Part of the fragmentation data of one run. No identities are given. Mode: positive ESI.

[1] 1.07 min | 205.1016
91.053;12
103.054;2
115.056;48
116.058;8
117.060;33
118.067;100
119.068;16
127.055;4
128.056;3
130.066;23
131.071;2
132.081;26
133.084;3
141.059;2
142.066;37
143.074;69
144.081;31
145.083;3
146.062;45
147.064;6
155.063;4
158.083;3
159.095;13
160.091;4
170.063;13
171.065;4
188.073;7

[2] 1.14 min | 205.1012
91.053;10
103.054;3
115.056;49
116.059;8
117.061;33
118.067;100
119.070;13
127.057;2
130.066;23
131.071;2
132.082;22
133.085;3
142.067;26
143.074;67
144.081;31
145.083;5
146.062;48
147.065;7
155.062;4
159.093;10
170.063;18
171.066;2
188.072;9

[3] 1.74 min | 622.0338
125.992;1
245.943;1
267.944;2
269.945;1
274.938;2
285.953;2
287.954;2
289.945;3
291.943;1
292.928;1
311.953;2
329.963;2
331.956;4
333.956;2
351.965;3
352.954;1
371.965;1
393.972;6
413.976;4
415.971;2
455.986;4
457.986;1
475.992;6
477.988;9
540.005;21
541.008;2
558.015;8
622.031;100

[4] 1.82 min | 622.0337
186.967;1
189.086;1
245.940;2
247.937;2
269.943;3
274.936;2
287.948;2
289.948;2
290.935;2
291.944;2
309.951;2
331.957;4
333.955;1
349.967;1
351.963;2
353.959;1
393.971;5
411.980;2
413.982;4
415.975;3
455.989;4
457.988;1
475.997;5
477.989;6
540.009;17
541.013;2
558.017;5
622.031;100

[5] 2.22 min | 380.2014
112.087;13
130.050;20
141.103;4
147.079;6
152.077;4
155.083;4
157.109;6
183.128;15
195.083;6
200.152;16
212.106;5
213.090;10
227.116;15
255.112;22
256.120;4
272.138;100
273.143;15
274.141;4
315.181;48
316.180;6
358.155;8
375.181;33
376.186;8
377.182;5

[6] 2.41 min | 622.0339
147.078;1
155.082;2
171.080;2
189.090;2
244.137;4
251.125;2
269.940;2
287.955;1
289.953;2
290.937;2
291.942;2
331.956;4
341.186;4
342.187;1
351.964;3
353.960;1
373.969;2
391.981;1
393.973;5
413.984;3
415.976;3
455.993;4
475.996;5
477.992;6
540.010;18
541.004;2
558.018;6
622.033;100

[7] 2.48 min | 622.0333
120.079;1
155.086;1
171.079;4
183.146;1
189.090;1
217.119;1
244.134;4
269.943;2
287.950;2
289.948;2
290.931;1
311.954;1
331.958;3
341.186;4
349.961;1
351.963;3
352.950;1
393.973;6
413.981;4
415.976;3
455.990;4
457.983;2
475.992;4
477.988;7
540.008;16
541.009;2
558.018;7
622.031;100

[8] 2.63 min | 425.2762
116.071;10
120.081;22
136.077;26
166.092;5
169.135;45
181.099;8
183.151;35
184.153;6
197.128;31
198.137;5
201.126;17
211.147;100
212.149;26
213.143;6
215.139;17
217.136;6
229.153;6
242.151;16
243.137;13
244.162;8
301.190;10
312.194;8
414.234;6

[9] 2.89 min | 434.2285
110.072;57
120.083;25
129.103;30
141.102;8
166.068;11
169.100;9
173.131;10
176.121;25
181.060;8
207.151;18
217.136;19
223.157;9
226.123;27
227.075;8
233.152;9
234.131;10
235.127;14
244.136;11
245.136;9
251.155;14
263.143;100
264.145;12
309.161;8
337.159;16
351.255;9
355.164;15
364.181;11
400.203;11

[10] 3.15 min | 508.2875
120.081;19
127.089;15
136.077;54
137.079;13
147.112;12
155.084;63
183.151;29
211.147;11
217.136;39
224.140;8
226.153;12
229.156;100
230.160;19
233.129;16
240.171;17
244.167;56
245.146;13
249.163;15
252.138;29
261.124;12
326.207;19
337.226;59
338.227;12
365.220;40
390.179;16
391.182;7
408.193;7
484.289;8

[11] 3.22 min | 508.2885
120.082;13
127.087;7
136.077;42
137.081;6
147.114;9
155.083;35
183.152;20
217.136;38
218.137;6
226.154;9
229.156;100
230.159;19
233.131;18
240.171;12
244.168;49
245.136;12
249.163;11
252.136;28
261.126;13
262.130;4
302.167;5
337.226;48
338.229;11
365.219;33
366.223;6
390.183;9
391.183;5
454.299;4

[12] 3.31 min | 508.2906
120.081;16
127.089;10
129.104;6
130.087;9
136.077;37
147.114;16
155.083;57
183.151;32
211.146;8
217.136;65
218.137;12
226.157;16
233.131;27
240.173;24
244.168;90
245.137;22
252.137;39
253.139;6
261.126;20
302.156;9
304.695;11
305.194;6
337.225;100
338.228;18
365.220;49
366.222;12
399.203;8
484.287;13

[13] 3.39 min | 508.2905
119.050;8
120.082;17
127.087;9
136.077;34
147.112;8
155.083;46
183.151;29
211.144;9
217.135;59
218.139;12
226.155;13
233.130;27
240.171;24
244.167;93
245.144;11
252.136;37
253.138;7
261.126;17
302.159;9
304.695;16
305.196;7
337.225;100
338.229;19
365.220;56
366.224;11
399.201;7
454.300;6
484.293;11

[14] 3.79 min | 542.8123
119.084;5
120.081;3
169.134;18
197.131;29
198.135;5
199.119;6
212.105;3
213.090;4
230.117;28
231.117;4
263.140;100
264.144;18
280.167;5
296.199;24
297.202;6
298.180;11
311.162;3
313.155;4
314.140;3
331.163;14
360.192;58
361.195;11
367.270;3
369.250;4
379.234;3
384.187;3
395.261;4
397.243;6

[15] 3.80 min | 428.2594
169.135;24
171.116;22
172.120;5
181.102;6
185.128;4
197.131;43
198.133;7
199.110;42
200.117;6
201.124;4
234.162;4
236.142;7
263.142;37
264.144;7
280.168;20
296.199;37
297.201;7
298.179;100
299.183;12
300.187;4
360.194;7
369.250;21
370.254;4
379.238;5
380.244;4
395.265;10
397.244;50
398.251;12

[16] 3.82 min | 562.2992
120.082;25
129.103;13
166.087;6
169.135;12
181.100;7
197.131;11
209.096;8
217.134;18
226.159;43
245.130;13
261.134;8
263.140;100
264.145;24
274.156;9
292.169;9
303.179;10
317.177;7
326.173;23
352.711;7
360.194;8
373.226;19
389.223;11
466.236;6
467.236;6
489.244;7
518.276;8
536.288;21
537.294;8

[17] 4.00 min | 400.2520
112.087;22
120.080;12
127.089;7
142.099;11
154.098;7
155.082;19
157.111;11
169.111;42
170.112;9
183.153;17
186.137;23
197.106;37
214.132;100
215.133;10
217.137;23
221.110;8
249.104;15
274.156;7
294.159;14
310.201;13
311.183;31
362.186;7

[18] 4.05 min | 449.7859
112.088;12
120.082;3
127.088;7
142.101;8
154.099;3
155.084;11
156.095;3
157.110;7
169.110;18
183.151;9
186.138;7
197.106;21
211.146;3
214.133;23
216.136;3
217.135;8
231.173;6
274.157;5
294.159;5
302.156;3
311.186;8
413.231;28
414.232;7
430.257;100
431.258;24
432.265;3
441.224;9
442.232;3

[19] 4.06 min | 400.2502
112.089;25
120.083;19
127.090;16
142.095;16
155.082;14
169.111;52
183.152;15
186.133;33
197.104;54
214.132;100
215.133;13
217.138;23
221.105;26
229.152;14
249.102;35
274.163;14
294.165;15
310.198;13
311.185;34

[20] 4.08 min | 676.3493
120.082;6
129.103;6
166.086;5
169.137;5
181.101;7
197.128;5
201.109;7
209.096;4
217.138;13
218.141;5
226.158;25
227.158;4
229.104;10
245.130;8
263.141;100
264.145;12
320.161;4
326.173;7
358.165;3
360.188;4
371.212;5
376.173;13
389.221;7
392.184;4
489.241;4
588.303;4
633.344;4
645.323;3

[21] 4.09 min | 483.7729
140.072;12
169.135;55
170.139;7
184.141;10
185.094;8
197.131;72
198.136;10
263.141;100
264.141;23
266.118;8
268.204;5
292.132;24
294.184;10
296.200;90
297.202;16
310.143;30
311.147;6
360.194;39
361.197;11
365.252;9
367.273;12
381.216;26
393.252;15
395.268;34
396.269;10
409.211;31
410.212;8
480.286;5

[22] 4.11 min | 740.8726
129.103;5
155.084;8
166.091;6
183.151;8
185.095;12
209.094;6
211.146;6
217.134;21
226.156;24
229.153;7
231.171;5
233.098;13
245.130;14
263.140;100
264.143;19
324.228;6
326.178;5
360.194;11
361.205;9
365.215;7
389.222;6
441.311;5
512.282;7
714.385;7

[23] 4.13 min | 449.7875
112.088;9
120.082;3
127.089;3
142.098;5
155.083;7
157.110;5
169.110;18
183.152;7
186.137;4
197.105;18
214.132;22
215.131;3
217.136;6
231.172;9
245.129;4
274.158;3
278.157;3
294.158;4
311.185;10
371.209;3
399.205;3
413.230;27
414.234;7
430.257;100
431.257;20
432.259;3
441.224;13
442.233;3

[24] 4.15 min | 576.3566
127.088;15
155.084;28
183.150;32
211.146;28
231.172;54
240.160;14
254.156;18
283.170;12
313.694;16
317.198;12
327.692;18
331.196;25
336.205;11
342.206;66
342.708;21
356.202;30
356.700;13
376.226;11
382.256;10
390.731;97
391.232;41
391.733;14
404.728;100
405.230;61
405.730;17
410.253;26
447.272;17
467.273;15

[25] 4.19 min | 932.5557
263.142;14
264.144;3
360.193;100
361.196;17
381.219;3
409.209;7
410.213;3
459.257;4
508.276;16
607.346;4
898.555;15
899.562;6
900.552;3

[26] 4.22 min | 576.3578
127.087;16
155.082;20
183.151;25
211.147;19
231.172;37
240.160;12
254.157;11
313.692;12
314.194;12
317.194;18
327.689;16
331.198;38
331.695;14
342.205;59
342.707;15
356.201;37
376.220;11
390.227;9
390.732;100
391.234;38
391.733;17
404.729;93
405.230;52
405.731;9
410.253;30
447.271;17
447.776;10
467.274;15

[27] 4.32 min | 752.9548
126.057;3
183.151;3
195.115;3
197.130;3
211.144;5
263.140;52
264.144;6
296.198;4
308.199;5
360.193;100
361.196;15
362.197;4
409.247;3
537.305;3
638.347;5
751.435;2

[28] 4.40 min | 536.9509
120.083;10
129.103;27
136.078;10
166.085;7
169.134;17
195.116;6
197.127;12
201.111;6
209.097;7
213.125;9
215.123;6
217.136;22
226.158;39
227.160;9
233.123;8
240.137;18
241.125;6
245.132;16
258.150;13
263.141;100
264.146;17
326.173;14
361.224;6
371.189;8
376.171;9
389.196;15
390.200;6
490.251;7

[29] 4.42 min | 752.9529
126.058;3
183.149;2
195.115;2
197.128;4
211.147;5
263.141;62
264.146;10
308.202;4
360.193;100
361.195;24
362.200;5
409.249;4
426.267;2
537.301;4
638.354;4
751.432;3

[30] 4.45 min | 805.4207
129.103;9
166.089;6
181.101;5
209.091;7
217.136;5
226.157;10
240.136;7
263.141;100
264.144;11
326.172;8
360.195;6
371.188;6
374.170;5
389.193;10
588.303;5

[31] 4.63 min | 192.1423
91.054;100
92.057;6
118.067;10
119.051;88
120.055;5
192.140;11

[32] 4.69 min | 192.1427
91.053;100
92.057;5
109.066;3
118.068;9
119.051;96
120.053;11
192.141;18

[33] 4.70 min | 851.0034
169.135;35
183.151;19
197.130;12
211.147;38
231.173;45
241.083;6
310.210;7
324.230;14
338.137;48
339.142;10
367.237;6
409.210;52
410.213;14
437.203;100
438.205;19
441.309;31
442.310;6
461.271;7
496.809;7
510.806;6
517.812;7
518.317;5
550.289;23
559.331;6
607.307;6
615.873;6
616.857;9
711.393;6

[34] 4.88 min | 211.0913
115.058;5
140.053;6
167.061;15
168.068;16
169.077;68
170.081;9
192.069;16
193.078;100
194.081;12
211.088;63

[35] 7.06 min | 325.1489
105.032;8
128.062;3
129.070;4
145.029;4
152.062;14
153.069;2
165.072;17
166.080;8
167.087;100
168.090;19
176.062;7
177.071;37
178.079;54
179.085;35
180.090;8
192.096;4
194.074;19
195.082;93
196.086;14
203.090;2
205.070;91
206.072;15
223.077;71
224.082;18
233.063;32
234.069;8
251.103;4

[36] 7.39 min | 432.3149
172.114;15
200.108;10
218.120;47
219.120;7
264.126;5
386.307;100
387.309;25
432.312;12

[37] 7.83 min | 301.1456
120.046;59
124.041;100
132.102;52
151.098;38
195.125;69
197.130;39
211.147;71
219.120;37
247.165;37
297.240;55

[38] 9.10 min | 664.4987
95.086;3
109.101;3
123.119;2
207.212;3
225.223;4
237.225;3
268.267;14
269.265;2
299.260;11
300.264;3
521.457;28
522.460;9
523.473;100
524.477;36
525.478;6

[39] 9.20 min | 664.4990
95.086;3
109.101;3
123.118;3
137.134;3
207.212;2
225.223;4
268.266;14
269.269;2
299.261;9
300.264;3
521.456;21
522.459;8
523.473;100
524.475;41
525.478;8

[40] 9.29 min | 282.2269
106.065;2
119.076;1
134.098;35
135.100;5
169.091;1
170.094;1
210.129;10
211.136;12
212.141;2
282.223;100

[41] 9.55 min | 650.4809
123.119;5
211.205;4
254.252;13
268.267;4
285.246;5
299.260;7
507.440;6
509.456;100
510.459;37
511.462;9

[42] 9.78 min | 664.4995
95.085;2
109.102;4
123.118;3
207.213;3
225.222;3
268.266;13
299.258;10
521.456;9
522.458;4
523.472;100
524.477;37
525.479;7

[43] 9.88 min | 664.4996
95.085;3
109.102;3
123.118;2
207.212;3
225.222;4
268.265;15
269.267;2
299.260;10
521.455;9
522.459;4
523.473;100
524.475;41
525.477;7

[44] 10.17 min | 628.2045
207.034;8
223.067;36
224.067;8
225.046;32
226.045;6
227.040;3
267.000;21
268.002;5
281.053;19
282.054;7
285.012;44
286.014;8
299.063;41
300.064;10
301.060;6
303.022;4
341.018;9
343.014;3
355.071;100
356.073;29
357.071;17
359.029;20
360.029;7
361.027;6
371.098;9
373.083;6
429.090;4
430.082;3

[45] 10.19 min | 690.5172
95.085;4
97.101;2
109.102;5
121.101;8
123.118;3
135.119;5
149.133;3
163.149;2
219.213;8
237.224;18
238.226;3
251.238;5
268.268;5
280.267;15
281.271;3
294.282;6
299.260;6
311.258;11
312.259;2
325.275;4
547.471;76
548.474;35
549.488;100
550.490;33
551.498;8

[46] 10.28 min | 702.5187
121.103;8
135.117;4
164.007;5
184.074;6
195.004;6
219.211;4
233.227;3
237.221;14
251.239;5
280.265;7
294.279;7
311.259;4
325.272;5
535.469;5
561.488;100
562.490;40
563.502;30
564.508;9

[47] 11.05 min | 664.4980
95.086;3
109.102;5
123.117;4
151.149;2
207.214;3
225.221;4
268.265;14
269.271;3
299.260;13
300.260;3
521.459;8
522.462;3
523.472;100
524.477;50
525.476;8

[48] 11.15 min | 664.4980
109.101;4
123.121;3
225.222;3
268.266;18
299.259;15
521.458;9
522.466;5
523.473;100
524.477;41
525.477;7

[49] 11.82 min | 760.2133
149.046;8
167.056;7
207.035;9
221.085;9
223.065;42
224.068;8
225.045;37
226.045;6
239.097;15
267.002;16
281.053;29
282.053;8
283.047;6
285.012;26
286.011;8
299.062;69
300.064;22
301.060;8
341.017;15
344.976;6
355.070;100
356.073;30
357.069;19
359.029;32
360.029;10
371.100;10
415.035;10
429.089;12

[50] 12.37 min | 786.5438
123.092;13
124.088;100
125.088;8
439.206;9
495.269;32
496.267;12
551.329;34
552.331;12
553.321;4
607.393;22
608.396;13
663.454;6

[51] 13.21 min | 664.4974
95.084;5
109.103;4
123.117;5
225.224;3
268.267;12
299.261;10
300.260;3
521.454;7
522.461;3
523.471;100
524.476;45
525.481;7
622.024;3

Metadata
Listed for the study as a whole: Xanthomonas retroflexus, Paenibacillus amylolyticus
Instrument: microTOF LC
Time: 48 h
Extract: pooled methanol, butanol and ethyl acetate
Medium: 50% tryptic soy agar
Project: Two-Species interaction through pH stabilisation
